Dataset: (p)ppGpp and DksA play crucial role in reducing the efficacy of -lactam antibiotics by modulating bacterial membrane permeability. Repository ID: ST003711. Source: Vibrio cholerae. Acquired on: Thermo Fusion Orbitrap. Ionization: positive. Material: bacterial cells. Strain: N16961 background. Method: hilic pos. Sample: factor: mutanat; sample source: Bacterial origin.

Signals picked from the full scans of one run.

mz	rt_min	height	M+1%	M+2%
297.2174	21.91	4.6e3	-	-
764.3491	21.94	4.4e3	-	-
101.0962	21.94	4.3e3	-	-
143.1180	21.97	5.0e4	9	-
235.1904	21.97	4.5e3	-	-
886.4935	21.97	4.3e3	-	-
627.4924	22.00	6.3e3	-	-
374.6860	22.00	5.8e3	-	-
394.3468	22.00	5.6e3	-	-
846.5574	22.00	4.9e3	-	-
112.0507	22.00	4.5e3	-	-
220.9414	22.00	4.3e3	-	-
115.0503	22.00	4.1e3	-	-
907.4232	22.03	4.8e3	-	-
111.0918	22.03	4.4e3	-	-
384.6965	22.03	4.4e3	-	-
578.3172	22.03	4.1e3	-	-
960.1544	22.06	4.5e3	-	-
99.1169	22.09	5.8e3	-	-
306.3004	22.09	4.7e3	-	-
528.4108	22.09	4.3e3	-	-
750.3355	22.09	4.1e3	-	-
972.1331	22.12	5.3e3	-	-
257.2475	22.12	4.4e3	-	-
342.6830	22.14	5.1e3	-	-
371.2559	22.14	4.4e3	-	-
128.1435	22.17	1.3e4	-	-
936.2658	22.17	5.9e3	-	-
583.5103	22.17	5.4e3	-	-
524.5436	22.17	4.6e3	-	-
330.9488	22.20	6.0e3	-	-
978.1250	22.20	4.7e3	-	-
876.5079	22.23	5.0e3	-	-
458.5998	22.23	4.5e3	-	-
754.9255	22.26	4.1e3	-	-
706.3534	22.35	4.1e3	-	-
897.4371	22.38	4.8e3	-	-
987.1456	22.38	4.2e3	-	-
131.1180	22.38	4.2e3	-	-
682.4869	22.41	4.6e3	-	-
860.5337	22.41	4.5e3	-	-
200.1839	22.41	4.2e3	-	-
267.1719	22.41	4.2e3	-	-
955.1983	22.47	6.5e3	-	-
438.3791	22.47	4.4e3	-	-
81.0449	22.50	4.1e3	-	-
686.2007	22.53	4.4e3	-	-
112.0758	22.53	4.2e3	-	-
112.0506	22.56	5.2e3	-	-
538.1626	22.56	4.9e3	-	-
502.2650	22.56	4.3e3	-	-
117.1387	22.56	4.2e3	-	-
528.4106	22.59	4.4e3	-	-
967.1778	22.59	4.2e3	-	-
532.5326	22.62	4.3e3	-	-
752.3323	22.65	4.5e3	-	-
351.3300	22.68	4.7e3	-	-
698.3690	22.68	4.4e3	-	-
274.2458	22.68	4.3e3	-	-
308.8498	22.68	4.3e3	-	-
134.0635	22.74	5.5e3	-	-
268.1040	22.74	5.1e3	-	-
159.1128	22.74	4.6e3	-	-
624.4368	22.77	4.2e3	-	-
770.3043	22.80	5.8e3	-	-
123.0918	22.80	4.9e3	-	-
902.3928	22.80	4.7e3	-	-
